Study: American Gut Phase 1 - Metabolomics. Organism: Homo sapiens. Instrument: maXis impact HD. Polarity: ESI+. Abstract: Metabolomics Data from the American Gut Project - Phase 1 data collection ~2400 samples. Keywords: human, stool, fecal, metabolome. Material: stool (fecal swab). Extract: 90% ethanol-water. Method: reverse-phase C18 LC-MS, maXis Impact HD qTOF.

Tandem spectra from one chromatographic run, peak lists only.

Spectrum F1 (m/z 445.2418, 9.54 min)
{96.019; 9% | 107.966; 7% | 125.058; 8% | 147.121; 11% | 165.089; 6% | 233.181; 5% | 254.068; 5% | 257.229; 5% | 283.153; 7% | 341.197; 5% | 385.214; 7% | 399.232; 15% | 402.358; 6% | 403.211; 7% | 412.264; 7% | 418.131; 6% | 442.329; 7% | 443.252; 5% | 443.327; 75% | 445.240; 100%}

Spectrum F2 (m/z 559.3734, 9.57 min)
{81.070; 3% | 87.046; 7% | 98.968; 3% | 98.984; 4% | 124.085; 22% | 155.172; 3% | 165.093; 3% | 185.883; 4% | 273.258; 3% | 281.189; 5% | 343.159; 3% | 431.379; 4% | 457.276; 4% | 515.312; 6% | 556.373; 9% | 556.450; 3% | 556.537; 6% | 557.304; 4% | 557.374; 8% | 557.448; 7% | 557.481; 7% | 559.380; 100%}

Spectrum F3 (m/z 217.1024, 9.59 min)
{158.080; 8% | 217.103; 100%}

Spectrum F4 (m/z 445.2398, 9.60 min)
{85.104; 4% | 106.075; 3% | 107.961; 4% | 108.129; 3% | 123.119; 5% | 140.045; 5% | 165.126; 4% | 223.964; 3% | 267.134; 4% | 277.137; 6% | 288.193; 4% | 333.953; 3% | 399.239; 11% | 400.250; 3% | 403.341; 3% | 429.072; 4% | 429.340; 4% | 440.428; 4% | 443.263; 3% | 443.297; 13% | 443.329; 35% | 445.237; 100%}

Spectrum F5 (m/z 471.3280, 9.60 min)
{97.103; 6% | 203.055; 6% | 210.107; 9% | 217.126; 4% | 227.196; 8% | 262.211; 6% | 393.980; 6% | 424.352; 9% | 439.083; 3% | 456.268; 4% | 467.540; 4% | 468.276; 5% | 468.390; 10% | 468.546; 6% | 468.976; 4% | 469.341; 13% | 469.535; 4% | 471.329; 100%}

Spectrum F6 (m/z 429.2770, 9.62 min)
{133.101; 7% | 189.092; 10% | 193.082; 5% | 221.116; 6% | 249.210; 7% | 291.301; 8% | 319.239; 8% | 336.234; 7% | 391.181; 9% | 401.129; 11% | 415.251; 6% | 427.043; 5% | 427.303; 100%}

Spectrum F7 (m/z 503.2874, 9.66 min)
{87.043; 5% | 113.025; 6% | 121.088; 5% | 121.105; 7% | 180.785; 10% | 208.116; 6% | 211.091; 4% | 234.969; 4% | 242.286; 5% | 269.143; 5% | 289.133; 4% | 333.136; 7% | 387.207; 5% | 395.271; 4% | 432.363; 4% | 446.246; 5% | 451.320; 4% | 457.278; 7% | 495.043; 4% | 500.385; 6% | 501.320; 15% | 503.282; 100%}

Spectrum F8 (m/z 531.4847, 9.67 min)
{121.104; 7% | 135.101; 7% | 158.960; 7% | 211.210; 7% | 244.818; 6% | 286.303; 7% | 307.104; 8% | 459.319; 6% | 475.307; 7% | 528.491; 7% | 529.338; 8% | 531.492; 100%}

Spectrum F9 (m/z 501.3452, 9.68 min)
{87.039; 27% | 133.083; 27% | 137.009; 37% | 145.079; 33% | 165.088; 37% | 181.121; 30% | 255.230; 32% | 268.032; 42% | 294.003; 35% | 297.286; 32% | 305.303; 31% | 339.289; 100% | 381.304; 44% | 457.277; 91% | 457.312; 48% | 457.351; 58% | 458.341; 30% | 465.334; 48% | 476.399; 26% | 497.569; 35% | 498.324; 28% | 499.316; 42%}

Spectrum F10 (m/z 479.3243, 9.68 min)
{87.043; 10% | 98.983; 89% | 116.992; 12% | 151.077; 6% | 177.106; 11% | 181.052; 7% | 190.903; 9% | 198.134; 15% | 227.198; 8% | 267.183; 9% | 277.214; 7% | 379.411; 15% | 390.014; 7% | 422.264; 6% | 432.316; 6% | 435.315; 6% | 435.362; 7% | 436.371; 11% | 459.720; 7% | 476.475; 6% | 477.331; 8% | 479.322; 100%}

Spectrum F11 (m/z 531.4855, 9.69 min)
{151.074; 8% | 203.126; 10% | 217.121; 9% | 234.994; 11% | 237.756; 7% | 251.048; 5% | 252.945; 5% | 254.246; 8% | 308.814; 10% | 343.169; 8% | 344.822; 6% | 349.266; 11% | 443.246; 7% | 455.276; 8% | 528.452; 5% | 529.366; 10% | 529.445; 6% | 531.490; 100%}

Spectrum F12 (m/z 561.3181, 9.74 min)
{124.086; 18% | 133.102; 5% | 163.092; 4% | 183.054; 4% | 241.104; 6% | 255.232; 7% | 277.215; 8% | 281.293; 5% | 282.284; 9% | 283.257; 6% | 309.324; 12% | 310.307; 15% | 327.332; 4% | 395.384; 4% | 471.453; 4% | 515.322; 14% | 536.856; 4% | 558.317; 5% | 559.377; 88% | 559.477; 8% | 559.521; 14% | 561.322; 100%}

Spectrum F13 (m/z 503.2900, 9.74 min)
{98.985; 10% | 183.059; 7% | 192.989; 12% | 247.236; 4% | 263.167; 4% | 325.239; 5% | 340.294; 4% | 371.236; 5% | 388.202; 6% | 399.231; 5% | 455.353; 5% | 457.277; 6% | 477.383; 3% | 483.328; 5% | 487.509; 4% | 501.070; 3% | 501.254; 6% | 501.291; 4% | 501.340; 16% | 503.283; 100%}

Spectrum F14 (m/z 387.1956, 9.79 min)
{97.024; 5% | 221.122; 4% | 247.113; 6% | 320.225; 5% | 341.191; 24% | 359.222; 5% | 384.841; 5% | 385.220; 5% | 385.258; 30% | 387.195; 100%}

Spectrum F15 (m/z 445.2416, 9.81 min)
{87.042; 5% | 99.112; 5% | 105.065; 3% | 140.036; 4% | 205.132; 4% | 283.152; 3% | 333.097; 4% | 404.974; 7% | 428.195; 8% | 438.536; 6% | 443.297; 12% | 443.334; 16% | 445.239; 100%}

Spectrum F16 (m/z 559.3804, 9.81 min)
{87.043; 9% | 124.086; 17% | 145.083; 5% | 189.929; 8% | 203.113; 4% | 217.199; 5% | 226.110; 4% | 265.209; 5% | 303.802; 5% | 313.196; 5% | 486.294; 5% | 495.242; 4% | 503.259; 5% | 515.318; 14% | 516.226; 3% | 539.675; 4% | 556.421; 10% | 556.473; 4% | 557.310; 5% | 557.371; 13% | 557.449; 5% | 559.377; 100%}

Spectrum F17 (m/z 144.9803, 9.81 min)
{121.965; 100% | 123.959; 6% | 131.962; 16% | 144.981; 16%}

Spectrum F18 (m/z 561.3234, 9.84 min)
{109.099; 4% | 124.086; 14% | 125.087; 4% | 133.084; 5% | 177.051; 4% | 226.208; 4% | 237.175; 3% | 282.274; 11% | 310.316; 13% | 402.816; 3% | 423.273; 4% | 446.153; 3% | 463.879; 6% | 469.306; 3% | 479.306; 3% | 515.311; 6% | 557.012; 3% | 559.132; 6% | 559.379; 76% | 559.514; 22% | 561.330; 100%}

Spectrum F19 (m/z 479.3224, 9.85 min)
{80.976; 5% | 87.042; 6% | 89.058; 4% | 98.985; 36% | 101.099; 7% | 167.072; 4% | 240.966; 5% | 311.142; 4% | 361.369; 4% | 364.314; 7% | 403.470; 9% | 419.230; 4% | 419.262; 5% | 435.352; 13% | 436.357; 11% | 448.885; 8% | 459.502; 5% | 461.389; 5% | 465.389; 4% | 477.354; 5% | 477.476; 6% | 479.321; 100%}

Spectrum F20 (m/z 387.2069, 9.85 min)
{135.078; 12% | 218.916; 14% | 232.042; 10% | 281.056; 10% | 283.115; 14% | 339.345; 11% | 341.199; 30% | 342.201; 14% | 385.178; 18% | 385.255; 100% | 385.288; 31%}

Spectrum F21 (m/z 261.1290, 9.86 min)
{81.067; 5% | 202.106; 6% | 245.098; 5% | 261.130; 100%}

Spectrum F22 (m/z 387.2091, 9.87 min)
{80.948; 11% | 157.102; 13% | 216.917; 25% | 225.041; 11% | 275.271; 24% | 283.151; 11% | 339.339; 10% | 341.192; 41% | 385.256; 100% | 385.286; 42%}

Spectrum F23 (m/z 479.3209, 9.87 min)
{80.945; 3% | 98.983; 49% | 116.990; 7% | 167.074; 5% | 174.010; 5% | 267.167; 15% | 280.273; 5% | 281.256; 4% | 311.137; 8% | 311.299; 4% | 371.228; 6% | 397.008; 5% | 435.350; 11% | 436.362; 4% | 476.400; 4% | 479.323; 100%}

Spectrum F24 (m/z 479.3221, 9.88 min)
{85.101; 11% | 98.969; 9% | 98.984; 39% | 116.991; 8% | 124.936; 7% | 174.048; 7% | 223.179; 10% | 226.218; 6% | 240.969; 5% | 241.111; 5% | 254.984; 7% | 265.219; 7% | 285.166; 10% | 305.244; 9% | 378.085; 5% | 412.997; 6% | 431.354; 7% | 435.351; 8% | 477.224; 10% | 477.497; 10% | 479.324; 100%}

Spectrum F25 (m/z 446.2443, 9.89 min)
{83.085; 15% | 153.127; 11% | 165.090; 27% | 323.148; 11% | 332.289; 15% | 333.240; 22% | 359.037; 17% | 399.231; 27% | 400.231; 13% | 439.280; 17% | 439.978; 11% | 443.332; 100% | 444.301; 40% | 444.332; 54%}

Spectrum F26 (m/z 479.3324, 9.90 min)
{87.042; 19% | 98.982; 100% | 124.940; 47% | 133.086; 26% | 142.948; 12% | 149.097; 22% | 207.199; 23% | 219.069; 19% | 267.175; 11% | 283.175; 12% | 284.289; 15% | 297.198; 18% | 382.322; 14% | 430.904; 14% | 436.988; 14% | 461.253; 12% | 465.373; 20% | 472.676; 17% | 477.276; 12%}

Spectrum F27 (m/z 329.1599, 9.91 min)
{80.947; 5% | 88.048; 9% | 90.969; 10% | 158.964; 5% | 207.129; 15% | 225.160; 7% | 268.994; 4% | 282.289; 11% | 283.149; 6% | 283.286; 4% | 290.885; 6% | 312.157; 7% | 312.315; 4% | 327.052; 4% | 327.283; 4% | 327.371; 4% | 329.160; 100%}

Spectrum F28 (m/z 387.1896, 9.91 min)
{80.946; 23% | 133.086; 56% | 233.217; 26% | 265.219; 19% | 283.147; 28% | 287.151; 23% | 341.193; 67% | 342.202; 30% | 342.782; 18% | 343.214; 22% | 346.981; 18% | 367.183; 15% | 385.011; 24% | 385.202; 21% | 385.254; 100% | 385.296; 44%}

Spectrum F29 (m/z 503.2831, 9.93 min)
{133.086; 10% | 256.128; 8% | 267.108; 10% | 278.012; 7% | 301.181; 9% | 326.932; 6% | 343.197; 6% | 354.230; 7% | 376.035; 6% | 399.239; 8% | 437.201; 5% | 457.225; 12% | 457.282; 29% | 465.958; 8% | 477.125; 6% | 500.360; 6% | 501.272; 5% | 501.346; 21% | 503.286; 100%}

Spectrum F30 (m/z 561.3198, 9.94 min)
{189.098; 5% | 295.182; 4% | 309.336; 5% | 310.304; 7% | 414.496; 4% | 457.277; 6% | 515.313; 11% | 516.307; 4% | 529.637; 4% | 558.337; 5% | 558.448; 5% | 558.997; 5% | 559.383; 95% | 559.459; 8% | 559.520; 26% | 561.325; 100%}

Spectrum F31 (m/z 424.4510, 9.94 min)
{89.056; 10% | 90.978; 10% | 97.024; 11% | 130.960; 8% | 137.059; 13% | 165.125; 13% | 195.065; 10% | 195.118; 10% | 200.205; 6% | 206.110; 12% | 228.235; 8% | 258.891; 12% | 281.212; 7% | 344.996; 14% | 365.182; 11% | 366.229; 6% | 379.315; 8% | 405.146; 7% | 405.315; 19% | 424.455; 100%}

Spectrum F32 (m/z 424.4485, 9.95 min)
{80.947; 10% | 83.085; 9% | 90.976; 6% | 133.085; 7% | 195.123; 7% | 200.201; 6% | 255.229; 6% | 296.950; 6% | 333.203; 5% | 424.444; 100%}

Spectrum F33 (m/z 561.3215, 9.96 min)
{124.085; 18% | 125.069; 4% | 178.083; 4% | 204.133; 4% | 247.205; 5% | 264.272; 9% | 267.178; 5% | 299.305; 4% | 310.312; 11% | 322.244; 4% | 363.252; 7% | 398.261; 5% | 416.225; 6% | 469.304; 10% | 515.340; 8% | 520.935; 4% | 558.355; 4% | 559.274; 9% | 559.381; 71% | 559.435; 7% | 559.514; 44% | 561.327; 100%}

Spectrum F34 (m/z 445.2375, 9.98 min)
{165.092; 2% | 180.101; 2% | 190.898; 2% | 193.158; 2% | 205.130; 3% | 254.141; 3% | 333.209; 3% | 341.197; 3% | 399.114; 2% | 399.237; 4% | 399.297; 3% | 400.238; 3% | 443.299; 13% | 443.333; 37% | 445.240; 100%}

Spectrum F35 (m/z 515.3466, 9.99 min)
{87.047; 3% | 137.063; 3% | 159.008; 5% | 184.890; 2% | 224.009; 2% | 239.127; 2% | 294.265; 5% | 336.928; 4% | 346.396; 6% | 392.318; 4% | 466.223; 2% | 469.351; 4% | 474.280; 5% | 512.370; 6% | 512.476; 5% | 512.513; 5% | 513.326; 4% | 513.364; 2% | 513.404; 2% | 513.513; 8% | 515.353; 100%}

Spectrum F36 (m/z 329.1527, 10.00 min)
{90.980; 11% | 124.086; 9% | 191.900; 5% | 237.148; 10% | 286.240; 5% | 287.142; 6% | 326.138; 5% | 327.375; 5% | 329.157; 100%}

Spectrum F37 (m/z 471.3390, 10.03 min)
{203.182; 75% | 241.187; 100% | 274.138; 61% | 336.041; 81% | 433.293; 47% | 468.318; 47% | 468.838; 58% | 469.210; 50% | 469.240; 67% | 469.306; 83%}

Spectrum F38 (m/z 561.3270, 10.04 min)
{125.080; 7% | 302.283; 4% | 310.311; 9% | 515.323; 17% | 516.321; 6% | 525.389; 5% | 559.377; 93% | 559.520; 33% | 561.323; 100%}

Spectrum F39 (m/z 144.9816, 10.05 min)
{121.965; 100% | 131.961; 21% | 144.984; 28%}

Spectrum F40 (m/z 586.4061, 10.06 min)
{109.100; 22% | 149.937; 23% | 158.982; 16% | 169.086; 14% | 227.197; 14% | 284.920; 14% | 295.220; 18% | 296.287; 15% | 324.018; 17% | 341.289; 14% | 370.856; 14% | 417.236; 14% | 529.903; 15% | 532.230; 17% | 582.890; 15% | 583.304; 23% | 583.378; 43% | 583.456; 16% | 583.844; 21% | 584.313; 15% | 584.383; 15% | 586.406; 100%}

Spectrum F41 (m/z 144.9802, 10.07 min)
{121.965; 100% | 131.961; 17% | 144.981; 49%}

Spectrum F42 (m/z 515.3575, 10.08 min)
{80.048; 4% | 176.042; 7% | 177.112; 5% | 200.104; 6% | 256.268; 12% | 283.254; 4% | 286.917; 6% | 355.203; 6% | 368.722; 9% | 369.229; 6% | 385.220; 5% | 470.318; 5% | 479.322; 4% | 486.265; 8% | 495.423; 4% | 512.331; 5% | 512.457; 4% | 512.512; 13% | 513.174; 4% | 515.356; 100%}

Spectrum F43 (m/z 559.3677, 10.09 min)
{87.041; 96% | 124.086; 49% | 135.114; 51% | 185.202; 87% | 206.919; 60% | 307.318; 38% | 311.141; 55% | 311.298; 73% | 341.197; 67% | 347.045; 55% | 429.269; 44% | 450.366; 49% | 456.397; 49% | 472.084; 62% | 479.331; 64% | 507.351; 49% | 513.414; 38% | 515.316; 55% | 516.317; 36% | 518.976; 38% | 556.902; 58% | 557.385; 100%}

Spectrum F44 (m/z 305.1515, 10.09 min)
{227.125; 7% | 265.132; 5% | 303.108; 16% | 303.137; 17% | 303.175; 9% | 305.155; 100%}

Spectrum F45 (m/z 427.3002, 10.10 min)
{113.045; 6% | 118.096; 6% | 155.109; 5% | 158.952; 4% | 207.096; 5% | 226.954; 7% | 227.039; 6% | 228.895; 5% | 258.957; 5% | 322.989; 3% | 333.163; 4% | 360.992; 3% | 371.221; 5% | 386.985; 8% | 396.969; 4% | 425.044; 4% | 425.137; 4% | 425.285; 5% | 427.304; 100%}

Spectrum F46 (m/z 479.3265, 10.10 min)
{98.986; 6% | 113.060; 5% | 124.938; 10% | 142.947; 5% | 174.088; 6% | 245.066; 6% | 310.016; 4% | 311.135; 20% | 312.138; 6% | 328.226; 3% | 365.955; 5% | 413.247; 5% | 433.224; 4% | 435.349; 3% | 436.986; 4% | 477.254; 4% | 477.290; 11% | 477.706; 5% | 479.323; 100%}

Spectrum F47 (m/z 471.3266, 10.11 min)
{165.080; 6% | 195.120; 4% | 283.178; 3% | 288.955; 4% | 336.892; 6% | 375.243; 5% | 379.220; 3% | 415.208; 5% | 422.811; 5% | 432.231; 4% | 452.017; 4% | 468.481; 4% | 469.306; 7% | 469.406; 3% | 471.327; 100%}

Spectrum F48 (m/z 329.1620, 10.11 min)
{90.972; 100% | 172.107; 43% | 288.166; 33% | 312.316; 47% | 327.025; 57% | 327.095; 41% | 327.236; 67%}

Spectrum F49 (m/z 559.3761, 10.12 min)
{80.950; 4% | 87.043; 8% | 89.060; 3% | 124.088; 13% | 134.102; 4% | 145.083; 5% | 151.077; 4% | 198.086; 3% | 211.166; 4% | 292.153; 4% | 337.229; 4% | 434.959; 4% | 452.853; 4% | 496.409; 3% | 515.326; 6% | 516.311; 3% | 556.391; 8% | 556.435; 4% | 557.371; 4% | 557.512; 5% | 557.551; 5% | 559.381; 100%}

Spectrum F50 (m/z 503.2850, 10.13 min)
{156.042; 3% | 184.885; 4% | 227.189; 3% | 241.102; 5% | 257.187; 3% | 336.990; 7% | 367.366; 5% | 399.242; 5% | 415.242; 5% | 445.190; 3% | 455.095; 4% | 457.280; 8% | 459.276; 3% | 478.982; 5% | 489.409; 3% | 500.336; 3% | 500.395; 4% | 500.460; 5% | 501.084; 5% | 501.321; 9% | 501.377; 19% | 503.283; 100%}

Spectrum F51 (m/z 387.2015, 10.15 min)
{90.976; 5% | 195.062; 5% | 198.069; 6% | 273.937; 5% | 283.150; 10% | 297.082; 4% | 318.989; 4% | 329.153; 5% | 341.194; 15% | 385.051; 4% | 385.178; 5% | 385.257; 56% | 385.289; 17% | 385.344; 7% | 385.375; 4% | 387.199; 100%}

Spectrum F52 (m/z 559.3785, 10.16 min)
{86.952; 5% | 123.084; 7% | 124.086; 7% | 167.069; 6% | 223.069; 5% | 239.179; 6% | 261.167; 10% | 261.215; 6% | 303.036; 7% | 353.247; 7% | 398.673; 6% | 445.952; 5% | 455.015; 7% | 483.312; 6% | 515.315; 8% | 516.327; 8% | 540.435; 5% | 556.369; 8% | 557.029; 7% | 557.435; 7% | 557.536; 5% | 559.385; 100%}

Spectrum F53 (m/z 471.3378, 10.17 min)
{143.084; 49% | 205.051; 30% | 264.985; 39% | 293.135; 28% | 300.960; 42% | 305.154; 56% | 357.320; 46% | 405.179; 44% | 423.351; 37% | 445.270; 56% | 468.267; 32% | 468.393; 28% | 468.542; 32% | 469.222; 100% | 469.332; 35% | 469.694; 28%}

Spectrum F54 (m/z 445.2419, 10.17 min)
{155.038; 3% | 165.143; 3% | 216.920; 5% | 264.143; 4% | 287.280; 4% | 312.947; 3% | 314.752; 5% | 325.987; 3% | 338.965; 4% | 345.282; 2% | 388.007; 3% | 396.847; 4% | 399.235; 4% | 400.230; 5% | 404.978; 4% | 426.935; 4% | 442.253; 7% | 442.306; 3% | 443.054; 2% | 443.299; 28% | 443.334; 16% | 445.242; 100%}

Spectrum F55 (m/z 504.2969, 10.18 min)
{90.975; 17% | 223.144; 31% | 227.184; 29% | 243.162; 20% | 267.265; 19% | 280.934; 17% | 334.971; 18% | 400.239; 18% | 421.278; 19% | 446.235; 23% | 457.275; 100% | 458.290; 20% | 501.346; 34% | 501.484; 17% | 502.197; 16% | 502.306; 18% | 502.358; 18% | 502.390; 15%}

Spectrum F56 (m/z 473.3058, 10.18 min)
{98.984; 4% | 175.073; 5% | 249.171; 5% | 250.879; 5% | 288.876; 5% | 360.883; 5% | 471.328; 100% | 473.311; 25%}

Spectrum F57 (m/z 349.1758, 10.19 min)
{80.948; 68% | 124.085; 71% | 211.137; 86% | 223.055; 100% | 229.138; 64% | 291.118; 75% | 347.131; 61% | 347.162; 57%}

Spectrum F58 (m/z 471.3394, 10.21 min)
{120.867; 70% | 161.138; 43% | 206.078; 51% | 224.095; 74% | 226.063; 57% | 241.200; 55% | 336.118; 40% | 348.219; 43% | 361.123; 68% | 409.198; 47% | 411.184; 72% | 425.286; 38% | 427.257; 53% | 469.039; 100% | 469.318; 96% | 469.551; 55%}

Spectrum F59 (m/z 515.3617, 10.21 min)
{228.800; 3% | 283.267; 4% | 286.240; 5% | 336.809; 3% | 369.191; 4% | 385.213; 3% | 386.976; 4% | 387.240; 3% | 439.066; 4% | 469.321; 6% | 470.214; 4% | 511.482; 3% | 512.396; 3% | 512.501; 4% | 513.395; 3% | 513.511; 4% | 515.360; 100%}

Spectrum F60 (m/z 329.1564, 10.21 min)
{90.977; 10% | 183.057; 7% | 230.142; 9% | 283.156; 17% | 286.995; 8% | 327.381; 5% | 329.156; 100%}
